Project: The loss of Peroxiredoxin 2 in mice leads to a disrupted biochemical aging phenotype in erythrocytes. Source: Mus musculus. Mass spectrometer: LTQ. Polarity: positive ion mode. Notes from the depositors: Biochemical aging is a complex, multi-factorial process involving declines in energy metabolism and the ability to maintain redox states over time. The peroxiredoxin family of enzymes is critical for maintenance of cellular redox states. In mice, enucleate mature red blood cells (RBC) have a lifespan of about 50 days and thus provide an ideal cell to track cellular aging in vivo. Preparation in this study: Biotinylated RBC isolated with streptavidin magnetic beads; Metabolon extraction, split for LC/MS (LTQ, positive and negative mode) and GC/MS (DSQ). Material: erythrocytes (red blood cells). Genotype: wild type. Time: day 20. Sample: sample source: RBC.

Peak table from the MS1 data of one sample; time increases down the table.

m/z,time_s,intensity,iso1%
318.9,157,3.1e4,18
588.9,157,2.6e4,-
407.0,157,2.4e4,-
433.2,157,2.2e4,-
381.9,157,1.9e4,-
601.7,157,1.8e4,-
413.2,157,1.6e4,-
454.9,157,1.5e4,-
452.0,157,1.5e4,-
618.2,157,1.4e4,18
694.2,157,1.3e4,-
401.4,157,1.3e4,-
288.1,157,1.2e4,-
363.2,157,1.0e4,-
434.2,157,1.0e4,-
244.9,158,6.8e4,-
622.9,158,4.2e4,24
422.0,158,4.1e4,-
614.8,158,3.7e4,-
453.0,158,3.7e4,-
302.0,158,3.2e4,-
366.9,158,3.1e4,-
423.1,158,2.9e4,26
431.1,158,2.8e4,-
329.9,158,2.7e4,-
590.1,158,2.6e4,-
641.6,158,2.4e4,-
601.1,158,2.3e4,-
605.0,158,2.3e4,-
609.0,158,2.2e4,40
575.7,158,2.2e4,-
603.9,158,1.9e4,-
596.7,158,1.8e4,-
611.0,158,1.5e4,-
432.2,158,1.4e4,-
612.0,158,1.4e4,-
425.2,158,1.2e4,-
342.0,158,1.0e4,-
315.9,158,4.8e4,22
223.1,158,4.5e4,-
216.1,158,3.2e4,-
453.9,158,2.3e4,-
595.0,158,1.9e4,-
314.0,158,1.9e4,-
287.0,158,1.8e4,-
243.2,158,1.4e4,-
594.0,158,1.3e4,-
416.5,158,1.3e4,-
183.2,158,3.2e4,-
310.7,158,1.5e4,-
315.0,158,1.3e4,-
259.2,158,1.1e4,-
695.1,158,1.1e4,49
479.2,159,2.4e4,22
299.4,159,1.1e4,-
318.3,159,1.1e4,-
180.2,159,5.9e4,-
140.2,159,3.5e4,-
297.1,159,1.0e4,-
194.1,160,2.8e4,-
141.2,160,1.3e4,-
268.1,160,3.6e4,-
273.1,160,1.8e4,-
116.1,160,1.7e4,-
195.1,160,7.9e4,-
191.1,160,3.6e4,-
410.3,160,2.4e4,-
177.0,160,2.1e4,-
160.1,160,1.8e4,-
251.1,160,1.7e4,-
269.2,160,1.4e4,-
336.7,160,1.4e4,23
811.0,160,1.3e4,42
408.8,160,1.1e4,-
344.2,161,6.3e4,23
411.4,161,6.0e4,-
167.0,161,5.4e4,-
175.0,161,2.7e4,-
176.0,161,2.0e4,-
240.1,161,1.4e4,-
426.1,161,1.2e4,-
343.5,161,1.1e4,-
403.3,161,2.8e4,-
239.1,161,1.9e4,-
363.2,161,1.6e4,-
298.3,161,1.1e4,-
358.2,162,8.3e4,19
357.3,162,3.1e4,-
258.1,162,2.4e4,-
274.1,162,1.1e4,-
372.1,162,1.6e4,-
121.1,163,3.9e4,-
119.1,163,2.2e4,-
412.7,163,1.2e4,-
487.1,163,1.1e4,20
128.2,163,1.0e4,-
198.1,163,5.0e4,-
209.1,163,4.0e4,-
412.2,163,1.7e4,-
805.3,163,1.4e4,41
